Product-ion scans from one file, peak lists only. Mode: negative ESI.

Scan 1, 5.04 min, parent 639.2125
1. [216.6979:100]
2. [70.4299:26]
3. [477.3556:25]
4. [214.3796:23]
5. [411.0929:22]
6. [210.4317:21]
7. [235.4647:21]
8. [57.8519:21]
9. [73.5536:21]

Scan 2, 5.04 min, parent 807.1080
1. [303.8425:100]
2. [266.0886:64]
3. [305.2552:58]
4. [183.1124:54]

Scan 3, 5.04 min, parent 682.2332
1. [218.5436:100]
2. [211.3307:46]
3. [379.4972:42]
4. [432.9665:37]
5. [119.1690:35]
6. [68.4537:32]

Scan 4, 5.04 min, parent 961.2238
1. [216.0953:100]
2. [216.0695:53]
3. [68.9663:30]
4. [513.8028:26]
5. [110.0074:25]

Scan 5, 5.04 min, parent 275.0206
1. [273.0049:100]
2. [119.0500:40]
3. [275.0207:32]
4. [87.0089:19]
5. [158.9727:18]
6. [202.9642:14]
7. [91.9314:14]
8. [90.9235:12]
9. [116.9274:11]
10. [229.0158:8]

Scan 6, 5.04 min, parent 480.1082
1. [191.0558:100]
2. [85.0294:8]
3. [116.9282:7]
4. [409.0569:6]
5. [192.0592:5]
6. [439.0670:4]
7. [93.0343:3]
8. [115.9206:3]
9. [87.0086:2]
10. [99.9256:2]

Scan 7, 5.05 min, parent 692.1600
1. [219.1303:100]
2. [469.7931:49]
3. [622.0299:47]
4. [334.2618:46]
5. [219.1499:46]
6. [192.0901:41]

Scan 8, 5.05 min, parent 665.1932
1. [216.1826:100]
2. [656.1451:23]
3. [246.8822:22]
4. [144.0415:21]
5. [422.3841:21]
6. [157.1444:21]

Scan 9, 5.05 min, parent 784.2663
1. [99.0690:100]
2. [442.0929:93]
3. [116.9803:89]
4. [191.2310:88]
5. [442.0212:84]

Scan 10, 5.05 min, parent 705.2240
1. [216.8465:100]
2. [405.0638:27]
3. [383.2603:25]
4. [260.9157:24]
5. [555.3444:24]
6. [170.1282:23]

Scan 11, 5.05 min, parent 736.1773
1. [215.7664:100]
2. [96.9595:25]
3. [58.9414:23]
4. [676.6613:21]
5. [138.1027:20]
6. [282.1730:17]
7. [341.8215:16]

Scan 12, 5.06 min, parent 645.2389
1. [216.1597:100]
2. [216.1351:49]
3. [139.1778:42]
4. [421.8920:40]
5. [506.5632:36]
6. [115.9911:32]
7. [272.8221:30]
8. [64.0056:29]

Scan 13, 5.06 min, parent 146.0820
1. [64.9651:100]
2. [50.3139:99]
3. [78.3515:97]
4. [90.2822:96]
5. [93.1993:95]
6. [71.6308:85]

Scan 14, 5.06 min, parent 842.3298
1. [215.7934:100]
2. [215.8198:95]
3. [710.9492:37]
4. [757.1841:30]
5. [296.1212:29]

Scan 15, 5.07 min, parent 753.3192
1. [215.8033:100]
2. [215.8284:63]
3. [747.8168:36]
4. [413.6935:30]
5. [587.6017:29]

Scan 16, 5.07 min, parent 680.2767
1. [216.2093:100]
2. [303.8260:20]
3. [93.1283:16]
4. [73.0041:16]

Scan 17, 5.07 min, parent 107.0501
1. [107.0499:100]
2. [71.0230:74]
3. [84.7479:65]
4. [61.7568:61]
5. [53.4429:60]
6. [55.5569:59]

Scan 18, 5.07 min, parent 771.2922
1. [216.6225:100]
2. [216.6468:65]
3. [54.1472:48]
4. [254.1544:41]
5. [212.8083:38]
6. [77.6200:37]

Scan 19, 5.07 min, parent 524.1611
1. [61.9883:100]
2. [461.1674:6]
3. [113.0243:2]

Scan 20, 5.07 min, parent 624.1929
1. [216.1048:100]
2. [216.1301:52]
3. [161.0242:40]
4. [135.0446:29]
5. [502.5517:28]
6. [179.0349:27]

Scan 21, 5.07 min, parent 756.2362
1. [216.6463:100]
2. [162.2720:24]
3. [75.7636:24]
4. [633.6052:23]
5. [113.7904:19]
6. [280.2324:19]
7. [92.4806:19]
8. [111.8971:18]

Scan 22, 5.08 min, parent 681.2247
1. [190.0406:100]
2. [679.4484:92]
3. [249.0347:86]
4. [101.0075:82]

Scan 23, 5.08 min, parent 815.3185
1. [216.8449:100]
2. [216.8202:51]
3. [361.2375:33]
4. [136.1138:30]
5. [182.0533:27]

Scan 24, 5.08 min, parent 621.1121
1. [161.0241:100]
2. [133.0293:45]
3. [179.0352:39]
4. [316.3234:33]
5. [576.0312:30]
6. [225.8123:27]

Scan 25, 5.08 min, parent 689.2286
1. [215.8351:100]
2. [215.8094:49]
3. [299.9340:28]
4. [254.3064:24]
5. [101.9520:24]
6. [77.0511:23]
7. [60.0898:22]

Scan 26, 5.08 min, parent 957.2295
1. [216.5782:100]
2. [322.3745:23]
3. [80.9040:23]
4. [95.7141:21]
5. [215.6055:21]

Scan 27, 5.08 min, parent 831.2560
1. [216.5824:100]
2. [74.1922:36]
3. [116.3997:34]
4. [491.8687:31]
5. [106.5216:30]
6. [70.8117:27]

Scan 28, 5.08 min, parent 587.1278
1. [96.9601:100]
2. [78.9590:3]

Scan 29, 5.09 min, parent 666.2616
1. [530.4501:100]
2. [204.2208:84]
3. [169.8414:81]
4. [449.9907:80]
5. [109.0584:75]

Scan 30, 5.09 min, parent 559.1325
1. [96.9601:100]
2. [78.9591:4]
3. [461.1663:2]
